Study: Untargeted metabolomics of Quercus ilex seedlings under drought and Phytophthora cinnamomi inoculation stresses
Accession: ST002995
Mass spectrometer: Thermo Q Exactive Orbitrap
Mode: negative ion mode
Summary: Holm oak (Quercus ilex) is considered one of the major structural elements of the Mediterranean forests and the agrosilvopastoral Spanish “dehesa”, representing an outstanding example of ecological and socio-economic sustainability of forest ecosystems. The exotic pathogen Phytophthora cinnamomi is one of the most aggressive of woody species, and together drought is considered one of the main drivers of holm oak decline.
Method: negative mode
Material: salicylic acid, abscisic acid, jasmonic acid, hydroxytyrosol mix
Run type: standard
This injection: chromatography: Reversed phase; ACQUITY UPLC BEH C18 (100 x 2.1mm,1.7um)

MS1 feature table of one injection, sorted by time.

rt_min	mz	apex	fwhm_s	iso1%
9.05	187.9415	1.1e5	78	-
9.05	532.8654	1.1e5	28	-
9.05	163.0034	9.3e4	31	-
9.05	548.8569	9.2e4	20	-
9.05	314.8818	9.1e4	22	-
9.05	468.8957	8.5e4	20	-
9.05	130.9362	7.8e4	9	-
9.07	89.0243	5.4e5	20	-
9.07	248.9722	2.7e5	28	-
9.07	145.9414	1.5e5	22	-
9.07	333.9376	1.2e5	65	-
9.07	112.9579	1.1e5	9	-
9.07	115.9959	1.1e5	11	-
9.07	132.9480	9.4e4	22	-
9.07	261.9390	9.1e4	24	-
9.07	167.9968	8.7e4	12	-
9.07	394.8426	8.3e4	26	-
9.07	472.8301	8.0e4	15	-
9.08	118.9265	5.9e5	123	-
9.08	378.8668	1.1e5	23	-
9.08	300.8804	8.2e4	16	-
9.09	112.9953	2.5e5	9	-
9.09	250.9025	1.1e5	107	-
9.09	684.8313	1.0e5	28	-
9.09	433.8730	9.6e4	7	-
9.09	600.8293	9.2e4	23	-
9.09	275.9544	9.1e4	14	-
9.11	113.0242	5.2e5	12	-
9.11	400.8559	1.2e5	20	-
9.11	404.8423	1.2e5	58	-
9.11	111.9750	9.6e4	17	-
9.11	382.9249	8.5e4	11	-
9.11	111.9794	8.1e4	8	-
9.11	93.0077	7.6e4	15	-
9.12	113.0251	3.9e5	10	-
9.12	112.9591	1.8e5	15	-
9.12	259.9332	9.0e4	13	-
9.15	91.4599	2.0e5	7	-
9.15	113.1215	1.3e5	10	-
9.15	515.8956	1.0e5	8	-
9.15	176.9089	9.4e4	19	-
9.15	442.8425	8.4e4	19	-
9.15	589.9003	7.8e4	10	-
9.16	132.9478	9.7e4	5	-
9.16	182.9212	8.6e4	29	-
9.17	114.9490	1.1e5	19	-
9.17	582.8291	9.9e4	15	-
9.17	164.9445	9.0e4	23	-
9.17	115.9958	8.8e4	10	-
9.17	178.9730	8.1e4	6	-
9.17	134.8750	8.1e4	5	-
9.19	246.8861	2.9e5	185	-
9.19	222.9500	1.5e5	27	-
9.19	143.0348	9.3e4	28	-
9.19	248.9428	8.6e4	13	-
9.19	144.9038	8.5e4	10	-
9.19	780.8252	8.2e4	10	-
9.19	399.8481	7.9e4	20	-
9.19	190.0144	7.7e4	6	-
9.20	184.9156	9.0e5	252	-
9.20	283.1370	3.5e5	5	-
9.20	112.8491	1.8e5	24	-
9.20	368.8676	1.2e5	196	-
9.20	139.0035	1.0e5	30	-
9.20	594.8120	9.5e4	19	-
9.20	136.8942	9.2e4	21	-
9.20	172.0231	8.0e4	9	-
9.21	337.1182	1.3e5	3	-
9.21	365.2173	1.0e5	3	-
9.21	740.7839	8.0e4	10	-
9.23	338.8927	1.1e5	13	-
9.23	445.8539	8.7e4	18	-
9.23	119.0346	7.7e4	5	-
9.24	99.9256	8.0e5	23	-
9.24	112.4181	2.7e5	5	-
9.26	239.0670	4.3e5	3	-
9.27	112.9472	4.1e5	5	-
9.27	116.9240	1.1e5	11	-
9.27	159.9818	9.0e4	36	-
9.28	233.1543	9.8e5	4	17
9.28	132.9479	9.2e4	7	-
9.28	237.8971	8.9e4	10	-
9.30	112.9458	3.5e5	13	-
9.30	113.0041	1.4e5	6	-
9.30	318.8897	8.0e4	13	-
9.31	256.9303	9.3e4	15	-
9.32	113.5534	4.2e5	4	-
9.32	112.4224	3.6e5	4	-
9.32	224.9122	8.9e4	25	-
9.34	283.1369	1.1e6	9	19
9.34	118.9265	5.3e5	17	-
9.34	113.0243	3.8e5	8	-
9.34	113.9844	1.1e5	15	-
9.34	478.8467	9.3e4	12	-
9.34	163.0034	8.3e4	32	-
9.34	150.9827	8.2e4	24	-
9.35	113.0116	1.6e5	17	-
9.35	351.1241	1.1e5	8	-
9.35	370.8860	9.4e4	10	-
9.35	143.9516	9.2e4	20	-
9.35	112.4260	8.7e4	10	-
9.35	468.8957	8.5e4	12	-
9.36	302.8986	1.2e5	127	-
9.36	466.8728	1.0e5	25	-
9.36	112.9545	9.9e4	11	-
9.38	112.4197	5.3e5	4	-
9.38	387.2858	4.4e5	3	-
9.38	248.9730	2.5e5	28	-
9.38	174.9637	1.1e5	33	-
9.38	400.9086	9.6e4	70	-
9.38	600.8291	9.0e4	7	-
9.38	113.0163	8.6e4	11	-
9.39	113.5539	4.3e5	11	-
9.39	252.9031	3.9e5	185	-
9.39	583.8833	1.1e5	16	-
9.39	323.9168	1.0e5	8	-
9.39	264.9242	9.3e4	23	-
9.39	111.9793	8.6e4	4	-
9.40	113.9260	1.9e5	55	-
9.40	158.9282	1.5e5	42	-
9.40	458.8371	1.0e5	65	-
9.40	255.0877	9.5e4	27	-
9.40	234.9484	9.4e4	28	-
9.40	666.8405	7.7e4	6	-
9.42	322.8863	1.2e5	43	-
9.42	117.0554	9.2e4	8	-
9.42	136.8718	9.1e4	33	-
9.43	185.9158	1.3e5	107	-
9.43	132.9481	1.2e5	18	-
9.44	259.9332	1.0e5	7	-
9.44	854.8288	8.2e4	24	-
9.44	594.8119	8.2e4	11	-
9.46	113.5544	8.8e5	15	-
9.46	112.4208	8.3e5	7	-
9.46	295.1367	1.4e5	16	-
9.46	433.8728	7.7e4	8	-
9.47	96.9726	1.7e5	11	-
9.47	112.9399	1.1e5	49	-
9.47	237.8971	8.6e4	20	-
9.47	249.0772	7.8e4	11	-
9.49	543.2954	3.3e5	3	-
9.49	112.9468	3.0e5	16	-
9.49	234.0639	2.4e5	22	-
9.49	112.4271	1.1e5	14	-
9.49	400.8563	9.8e4	23	-
9.49	159.9818	9.7e4	10	-
9.49	380.9225	8.3e4	5	-
9.49	99.0087	7.9e4	6	-
9.50	277.1440	7.1e5	4	18
9.50	367.1908	5.3e5	3	-
9.51	115.9959	1.1e5	12	-
9.53	246.9597	1.1e5	35	-
9.53	472.8298	8.5e4	7	-
9.54	113.5580	2.9e5	7	-
9.54	248.9732	2.3e5	10	-
9.54	100.9369	1.4e5	50	-
9.54	113.0065	1.1e5	8	-
9.54	589.9002	1.0e5	20	-
9.54	271.1911	1.0e5	3	-
9.54	542.8395	1.0e5	17	-
9.54	112.8488	9.1e4	11	-
9.55	364.9375	1.4e5	23	-
9.55	464.8536	1.3e5	52	-
9.55	310.8795	1.2e5	17	-
9.55	526.8244	1.1e5	57	-
9.55	112.0041	9.9e4	38	-
9.55	572.8506	9.2e4	4	-
9.55	136.8718	8.3e4	6	-
9.57	99.9256	8.9e5	28	-
9.57	112.9986	2.3e5	22	-
9.57	246.8940	1.3e5	17	-
9.57	470.8712	1.1e5	3	-
9.58	229.0250	4.0e5	81	-
9.58	237.0611	1.2e5	41	-
9.58	127.0147	1.1e5	10	-
9.58	99.0087	1.0e5	52	-
9.58	172.0230	8.2e4	6	-
9.58	143.0709	7.6e4	6	-
9.59	340.8625	1.0e5	18	-
9.59	125.0241	9.2e4	6	-
9.61	705.3268	4.3e5	3	-
9.61	131.9473	1.5e5	32	-
9.61	117.0554	1.2e5	11	-
9.62	313.2379	3.7e5	7	-
9.62	250.8936	9.2e4	71	-
9.65	250.9025	1.0e5	23	-
9.65	370.8858	9.9e4	17	-
9.65	134.8750	9.1e4	14	-
9.66	174.9637	1.3e5	20	-
9.66	394.8427	1.1e5	9	-
9.66	80.9747	1.0e5	37	-
9.66	662.8498	8.9e4	20	-
9.66	164.9984	7.9e4	49	-
9.68	315.2534	3.8e5	3	-
9.68	113.0162	1.1e5	17	-
9.68	112.8489	1.0e5	18	-
9.68	163.0610	1.0e5	7	-
9.68	668.8167	8.6e4	4	-
9.69	458.8616	1.2e5	54	-
9.69	374.8547	9.4e4	28	-
